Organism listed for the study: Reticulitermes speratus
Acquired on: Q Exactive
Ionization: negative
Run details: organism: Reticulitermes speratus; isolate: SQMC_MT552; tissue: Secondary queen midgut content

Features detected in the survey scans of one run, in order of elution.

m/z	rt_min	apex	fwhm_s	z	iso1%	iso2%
469.7805	25.41	2.4e4	161	-	-	-
495.8440	25.41	2.3e4	47	-	-	-
348.8700	25.41	2.0e4	40	-	-	-
237.9302	25.41	2.0e4	22	-	-	-
261.8510	25.41	1.9e4	33	-	-	-
342.8247	25.41	1.9e4	22	-	-	-
566.7723	25.41	1.8e4	67	-	-	-
429.8770	25.41	1.8e4	53	-	-	-
660.7103	25.41	1.7e4	42	-	-	-
251.9824	25.41	1.7e4	42	-	-	-
266.9686	25.41	1.6e4	31	-	-	-
351.9418	25.41	1.5e4	25	-	-	-
257.9133	25.41	1.5e4	146	-	-	-
453.8578	25.41	1.4e4	20	-	-	-
440.9117	25.45	2.2e4	17	-	-	-
428.8384	25.45	1.5e4	26	-	-	-
586.8197	25.47	1.8e4	76	-	-	-
573.7895	25.50	1.5e4	19	-	-	-
614.8280	25.50	1.4e4	26	-	-	-
401.8821	25.54	1.6e4	34	-	-	-
346.9245	25.57	1.6e4	208	-	-	-
689.3978	25.60	3.5e4	9	-	-	-
437.9896	25.60	1.7e4	91	-	-	-
297.1530	25.60	1.7e4	57	-	-	-
376.8913	25.63	1.5e4	85	-	-	-
383.1894	25.66	3.3e4	8	-	-	-
538.1847	25.66	1.5e4	8	-	-	-
283.2644	25.70	2.0e4	14	-	-	-
402.1630	25.70	1.9e4	10	-	-	-
431.1943	25.70	1.8e4	8	-	-	-
591.1192	25.73	3.0e4	10	-	-	-
296.9977	25.73	2.1e4	42	-	-	-
353.8556	25.73	1.6e4	31	-	-	-
363.9556	25.73	1.5e4	33	-	-	-
221.9464	25.76	2.7e4	29	-	-	-
761.5071	25.76	2.7e4	10	-	-	-
485.8395	25.76	2.1e4	14	-	-	-
301.9343	25.76	1.9e4	18	-	-	-
238.9122	25.76	1.4e4	17	-	-	-
526.8476	25.80	1.5e4	28	-	-	-
371.0044	25.80	1.4e4	23	-	-	-
240.9026	25.80	1.4e4	47	-	-	-
698.9112	25.80	1.3e4	56	-	-	-
355.1014	25.83	1.5e4	33	-	-	-
368.8894	25.83	1.5e4	95	-	-	-
375.8778	25.86	2.6e4	99	-	-	-
317.9266	25.86	1.4e4	29	-	-	-
501.8585	25.90	3.0e4	74	-	-	-
508.2077	25.90	1.4e4	25	-	-	-
363.8768	25.93	1.9e4	60	-	-	-
703.2627	25.93	1.6e4	99	-	-	-
364.8691	25.93	1.4e4	57	-	-	-
290.9340	25.93	1.4e4	36	-	-	-
607.2472	25.96	1.5e4	33	-	-	-
359.8707	25.99	2.3e4	30	-	-	-
246.9651	25.99	1.6e4	27	-	-	-
418.8455	26.02	1.5e4	33	-	-	-
585.8204	26.06	2.1e4	35	-	-	-
558.7961	26.06	1.4e4	103	-	-	-
349.9058	26.06	1.4e4	34	-	-	-
233.9930	26.12	1.6e4	47	-	-	-
442.8830	26.14	1.6e4	70	-	-	-
411.8823	26.19	1.6e4	18	-	-	-
614.8280	26.19	1.6e4	31	-	-	-
424.9102	26.19	1.6e4	66	-	-	-
360.9752	26.19	1.5e4	34	-	-	-
369.9219	26.19	1.5e4	59	-	-	-
434.1650	26.19	1.4e4	66	-	-	-
385.8952	26.19	1.4e4	78	-	-	-
521.7747	26.21	2.0e4	12	-	-	-
473.8370	26.21	1.6e4	32	-	-	-
451.8676	26.21	1.4e4	29	-	-	-
485.8396	26.24	1.6e4	85	-	-	-
496.1573	26.24	1.5e4	22	-	-	-
357.0612	26.24	1.4e4	97	-	-	-
542.8223	26.33	2.2e4	19	-	-	-
346.8733	26.33	1.5e4	71	-	-	-
337.9525	26.33	1.5e4	64	-	-	-
607.8117	26.33	1.4e4	11	-	-	-
420.8919	26.38	1.4e4	10	-	-	-
676.7991	26.41	1.4e4	17	-	-	-
502.8586	26.44	1.9e4	126	-	-	-
296.9978	26.44	1.8e4	39	-	-	-
446.8330	26.46	1.5e4	41	-	-	-
293.1764	26.46	1.4e4	27	-	-	-
580.3392	26.49	3.4e4	11	-	-	-
556.7962	26.49	1.9e4	83	-	-	-
465.8201	26.49	1.6e4	20	-	-	-
328.8848	26.49	1.5e4	18	-	-	-
379.8774	26.49	1.4e4	6	-	-	-
536.8062	26.49	1.4e4	38	-	-	-
234.9120	26.49	1.4e4	51	-	-	-
358.9214	26.51	2.6e4	79	-	-	-
430.8856	26.51	1.8e4	36	-	-	-
378.8454	26.51	1.4e4	27	-	-	-
586.8197	26.54	2.1e4	33	-	-	-
547.1546	26.57	2.1e4	32	-	-	-
434.8722	26.63	2.3e4	115	-	-	-
520.2158	26.63	2.0e4	52	-	-	-
505.8345	26.63	1.6e4	90	-	-	-
